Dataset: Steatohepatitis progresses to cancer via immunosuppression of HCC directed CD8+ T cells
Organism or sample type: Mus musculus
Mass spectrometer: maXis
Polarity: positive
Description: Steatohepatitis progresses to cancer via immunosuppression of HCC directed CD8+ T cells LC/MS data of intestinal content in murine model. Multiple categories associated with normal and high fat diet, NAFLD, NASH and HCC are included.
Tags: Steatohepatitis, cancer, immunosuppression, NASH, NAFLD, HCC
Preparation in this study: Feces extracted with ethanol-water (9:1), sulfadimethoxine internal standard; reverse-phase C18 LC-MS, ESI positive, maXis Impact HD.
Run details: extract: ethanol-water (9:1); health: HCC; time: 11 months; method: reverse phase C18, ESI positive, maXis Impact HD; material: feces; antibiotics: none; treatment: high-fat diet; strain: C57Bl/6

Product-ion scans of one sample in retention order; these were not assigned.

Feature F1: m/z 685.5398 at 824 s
Product m/z | I(rel)
--- | ---
101.072 | 237
228.173 | 65
247.827 | 56
279.152 | 126
289.143 | 67
301.289 | 59
376.257 | 59
519.334 | 69
519.817 | 63
632.474 | 91
648.474 | 56
653.520 | 72
681.480 | 93
682.741 | 72
683.428 | 72
683.521 | 198
683.785 | 56
685.537 | 1000

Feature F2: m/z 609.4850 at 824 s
Product m/z | I(rel)
--- | ---
88.050 | 52
108.092 | 65
146.034 | 54
267.179 | 70
275.200 | 52
282.315 | 86
330.255 | 214
331.269 | 86
440.924 | 59
454.504 | 56
475.463 | 59
505.335 | 56
554.600 | 65
575.524 | 59
606.432 | 72
607.474 | 321
607.559 | 59
609.489 | 1000

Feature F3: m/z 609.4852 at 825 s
Product m/z | I(rel)
--- | ---
81.068 | 64
83.050 | 88
135.007 | 59
180.115 | 69
223.134 | 81
226.859 | 69
273.183 | 108
283.323 | 74
330.248 | 108
351.215 | 66
442.885 | 83
450.419 | 69
489.116 | 118
589.523 | 86
606.537 | 74
606.673 | 61
607.480 | 145
609.482 | 1000

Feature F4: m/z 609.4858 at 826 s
Product m/z | I(rel)
--- | ---
184.891 | 57
223.131 | 55
254.292 | 70
257.221 | 73
282.298 | 62
300.326 | 148
303.973 | 68
304.139 | 57
330.254 | 201
438.183 | 70
499.367 | 65
606.450 | 109
606.552 | 78
606.912 | 57
607.288 | 83
607.464 | 325
607.543 | 221
609.481 | 1000

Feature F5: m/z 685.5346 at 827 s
Product m/z | I(rel)
--- | ---
101.074 | 99
189.085 | 46
249.149 | 158
289.149 | 89
291.163 | 49
299.199 | 46
325.206 | 52
347.259 | 57
348.254 | 66
361.243 | 59
445.370 | 63
518.774 | 59
628.747 | 52
666.453 | 73
670.952 | 80
681.716 | 96
683.525 | 105
685.537 | 1000

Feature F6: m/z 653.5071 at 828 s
Product m/z | I(rel)
--- | ---
189.124 | 8
194.125 | 9
247.165 | 47
248.162 | 8
287.156 | 9
289.175 | 24
329.250 | 10
343.226 | 8
344.232 | 19
346.249 | 55
347.254 | 24
628.757 | 13
649.784 | 15
650.442 | 14
651.084 | 17
651.496 | 141
651.949 | 14
653.510 | 1000

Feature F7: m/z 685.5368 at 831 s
Product m/z | I(rel)
--- | ---
199.136 | 44
208.138 | 50
223.129 | 47
235.131 | 79
249.146 | 147
267.166 | 55
289.143 | 71
291.154 | 134
348.259 | 69
445.350 | 72
504.216 | 68
519.389 | 48
560.500 | 62
629.092 | 46
682.515 | 108
683.307 | 51
683.513 | 125
685.541 | 1000

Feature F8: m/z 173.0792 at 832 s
Product m/z | I(rel)
--- | ---
171.942 | 100
171.964 | 72
172.094 | 220
173.079 | 1000
173.197 | 64

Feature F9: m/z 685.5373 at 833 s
Product m/z | I(rel)
--- | ---
132.099 | 75
235.130 | 204
249.148 | 134
250.146 | 72
305.138 | 55
315.195 | 59
347.258 | 175
362.234 | 98
553.356 | 55
631.466 | 63
666.203 | 77
666.961 | 59
667.437 | 57
682.135 | 66
682.539 | 159
683.472 | 64
683.524 | 107
685.542 | 1000

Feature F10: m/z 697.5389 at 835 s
Product m/z | I(rel)
--- | ---
200.102 | 59
236.143 | 95
388.035 | 70
408.325 | 84
414.385 | 70
560.467 | 78
560.496 | 103
631.462 | 124
632.448 | 84
648.469 | 76
649.457 | 59
687.064 | 63
694.547 | 186
694.780 | 82
695.056 | 82
695.219 | 141
695.529 | 186
697.535 | 1000

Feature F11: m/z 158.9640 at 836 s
Product m/z | I(rel)
--- | ---
90.976 | 1000
158.962 | 56

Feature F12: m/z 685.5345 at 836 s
Product m/z | I(rel)
--- | ---
125.934 | 43
140.072 | 52
160.034 | 48
235.131 | 160
249.158 | 46
266.144 | 40
276.162 | 52
286.809 | 58
291.155 | 100
361.231 | 77
559.718 | 42
628.740 | 49
628.788 | 58
667.466 | 52
681.461 | 46
683.521 | 138
683.590 | 52
685.537 | 1000

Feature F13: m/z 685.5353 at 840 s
Product m/z | I(rel)
--- | ---
168.039 | 48
191.048 | 44
223.132 | 38
249.147 | 108
291.156 | 66
332.292 | 38
364.281 | 47
378.863 | 41
423.364 | 48
445.780 | 42
483.832 | 47
647.751 | 42
667.785 | 47
681.641 | 39
682.470 | 75
682.547 | 101
683.513 | 58
685.539 | 1000

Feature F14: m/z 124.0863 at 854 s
Product m/z | I(rel)
--- | ---
84.043 | 33
124.087 | 1000

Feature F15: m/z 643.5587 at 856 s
Product m/z | I(rel)
--- | ---
410.238 | 53
435.278 | 50
438.282 | 47
455.170 | 48
483.927 | 35
487.913 | 55
522.586 | 35
545.699 | 51
604.078 | 44
609.403 | 54
611.418 | 45
615.056 | 48
634.813 | 41
640.398 | 50
641.435 | 82
641.476 | 69
641.547 | 471
643.561 | 1000

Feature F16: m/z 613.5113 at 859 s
Product m/z | I(rel)
--- | ---
89.058 | 61
96.087 | 61
117.094 | 51
145.100 | 47
205.014 | 56
213.010 | 56
239.097 | 75
263.158 | 72
273.257 | 49
408.999 | 52
610.356 | 51
610.421 | 96
610.498 | 79
610.559 | 84
611.356 | 58
611.493 | 204
611.566 | 52
613.514 | 1000

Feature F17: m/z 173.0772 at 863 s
Product m/z | I(rel)
--- | ---
80.948 | 80
130.058 | 92
131.083 | 83
173.077 | 1000

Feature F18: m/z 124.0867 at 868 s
Product m/z | I(rel)
--- | ---
122.967 | 36
123.051 | 52
123.093 | 197
123.963 | 43
124.020 | 27
124.039 | 15
124.086 | 1000

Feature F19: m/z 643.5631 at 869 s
Product m/z | I(rel)
--- | ---
90.977 | 55
170.030 | 40
184.891 | 55
265.913 | 40
342.958 | 40
351.212 | 56
358.229 | 45
404.921 | 50
472.904 | 45
503.310 | 45
525.859 | 50
596.878 | 58
621.422 | 50
640.395 | 89
640.531 | 112
641.161 | 41
641.544 | 1000
643.562 | 894

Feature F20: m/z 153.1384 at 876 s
Product m/z | I(rel)
--- | ---
94.064 | 44
153.139 | 1000

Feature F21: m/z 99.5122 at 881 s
Product m/z | I(rel)
--- | ---
74.935 | 25
79.000 | 82
80.975 | 52
87.879 | 44
88.004 | 183
88.998 | 40
90.097 | 34
92.949 | 32
97.010 | 1000
97.032 | 40
97.998 | 70

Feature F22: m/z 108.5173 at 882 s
Product m/z | I(rel)
--- | ---
86.008 | 92
87.003 | 238
88.004 | 108
97.010 | 527
97.947 | 88
98.014 | 1000
98.952 | 177
100.014 | 131
106.011 | 254

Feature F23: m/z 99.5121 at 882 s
Product m/z | I(rel)
--- | ---
74.936 | 28
79.000 | 30
87.004 | 39
88.004 | 285
89.003 | 64
96.009 | 23
97.009 | 1000
97.037 | 32
98.006 | 105

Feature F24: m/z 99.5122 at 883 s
Product m/z | I(rel)
--- | ---
74.937 | 25
77.999 | 42
78.999 | 22
87.004 | 254
88.003 | 393
90.946 | 27
92.947 | 28
96.010 | 207
97.010 | 1000
98.004 | 84

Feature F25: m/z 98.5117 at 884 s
Product m/z | I(rel)
--- | ---
77.000 | 21
77.998 | 105
86.006 | 85
87.004 | 1000
88.005 | 46
88.026 | 26
88.949 | 33
89.006 | 26
89.950 | 20
90.948 | 78
95.011 | 62
96.009 | 962
97.009 | 133

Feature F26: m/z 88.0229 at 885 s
Product m/z | I(rel)
--- | ---
77.001 | 135
77.998 | 594
85.008 | 102
85.908 | 127
86.006 | 1000

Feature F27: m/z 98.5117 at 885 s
Product m/z | I(rel)
--- | ---
77.998 | 61
86.005 | 86
87.004 | 1000
88.003 | 49
90.947 | 35
95.011 | 98
96.009 | 870
97.008 | 57

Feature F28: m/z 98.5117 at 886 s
Product m/z | I(rel)
--- | ---
77.999 | 97
86.006 | 96
87.004 | 1000
87.024 | 21
90.945 | 24
95.012 | 67
96.009 | 796
97.009 | 86

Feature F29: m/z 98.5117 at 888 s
Product m/z | I(rel)
--- | ---
77.999 | 84
86.006 | 85
87.004 | 1000
88.005 | 22
90.008 | 21
90.948 | 30
95.012 | 48
96.009 | 943
97.009 | 62

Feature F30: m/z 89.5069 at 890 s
Product m/z | I(rel)
--- | ---
77.998 | 88
86.006 | 135
87.004 | 1000

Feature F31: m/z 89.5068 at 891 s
Product m/z | I(rel)
--- | ---
77.999 | 73
86.006 | 105
87.004 | 1000

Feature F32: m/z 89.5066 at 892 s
Product m/z | I(rel)
--- | ---
77.998 | 66
86.006 | 71
87.004 | 1000

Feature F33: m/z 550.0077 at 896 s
Product m/z | I(rel)
--- | ---
115.960 | 149
133.973 | 127
151.983 | 76
247.937 | 57
441.184 | 43
458.790 | 51
463.012 | 48
522.848 | 50
523.225 | 55
526.002 | 91
526.990 | 1000
527.492 | 122
527.913 | 48
528.489 | 58
536.981 | 43
537.998 | 66
538.497 | 130
540.500 | 48

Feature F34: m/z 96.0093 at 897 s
Product m/z | I(rel)
--- | ---
77.000 | 28
77.996 | 82
82.979 | 23
85.009 | 28
86.007 | 203
86.982 | 27
87.004 | 1000
90.946 | 60
94.012 | 30
96.009 | 588
